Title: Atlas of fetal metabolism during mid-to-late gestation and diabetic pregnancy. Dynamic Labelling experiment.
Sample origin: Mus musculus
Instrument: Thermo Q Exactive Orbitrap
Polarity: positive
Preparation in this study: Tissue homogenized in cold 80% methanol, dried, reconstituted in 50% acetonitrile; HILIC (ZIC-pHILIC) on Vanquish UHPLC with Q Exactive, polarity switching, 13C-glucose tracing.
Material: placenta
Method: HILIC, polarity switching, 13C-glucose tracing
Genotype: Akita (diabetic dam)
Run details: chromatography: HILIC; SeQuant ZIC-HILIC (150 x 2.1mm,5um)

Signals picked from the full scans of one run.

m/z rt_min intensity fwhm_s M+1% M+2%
339.3437 3.12 1.1e4 132 - -
211.9957 3.12 1.0e4 23 - -
215.0478 3.12 9.9e3 29 - -
114.1277 3.12 7.1e3 50 - -
233.1514 3.12 6.2e3 26 - -
226.9039 3.12 4.2e3 33 - -
117.0698 3.12 4.1e3 39 - -
264.1584 3.12 3.8e3 17 - -
151.0611 3.17 8.4e4 23 7 -
113.0345 3.17 2.6e4 26 - -
239.1018 3.17 2.3e4 23 - -
120.0655 3.17 1.9e4 60 - -
205.1179 3.17 1.2e4 37 - -
113.0709 3.17 1.1e4 33 - -
283.1026 3.17 9.2e3 19 - -
245.0946 3.17 9.0e3 54 - -
321.0583 3.17 7.1e3 23 - -
377.1438 3.17 6.0e3 23 - -
308.8490 3.17 5.9e3 46 - -
126.0548 3.17 5.7e3 83 - -
131.1064 3.17 5.6e3 76 - -
174.0756 3.17 5.4e3 63 - -
181.0967 3.17 4.6e3 26 - -
292.0346 3.17 4.4e3 36 - -
209.0594 3.17 3.8e3 20 - -
319.1639 3.23 4.0e4 36 21 -
310.1637 3.23 2.3e4 43 22 -
115.0583 3.23 6.5e3 39 - -
80.9482 3.23 6.2e3 36 - -
140.9588 3.23 4.1e3 23 - -
256.1170 3.28 7.3e4 43 16 -
103.0544 3.28 7.2e4 13 - -
160.1328 3.28 3.2e4 36 - -
631.8013 3.28 1.8e4 23 - -
126.0218 3.28 8.0e3 26 - -
96.9220 3.28 7.1e3 32 - -
264.1255 3.28 7.0e3 36 - -
312.1289 3.28 6.8e3 19 - -
253.0923 3.28 5.7e3 13 - -
147.0800 3.28 4.9e3 26 - -
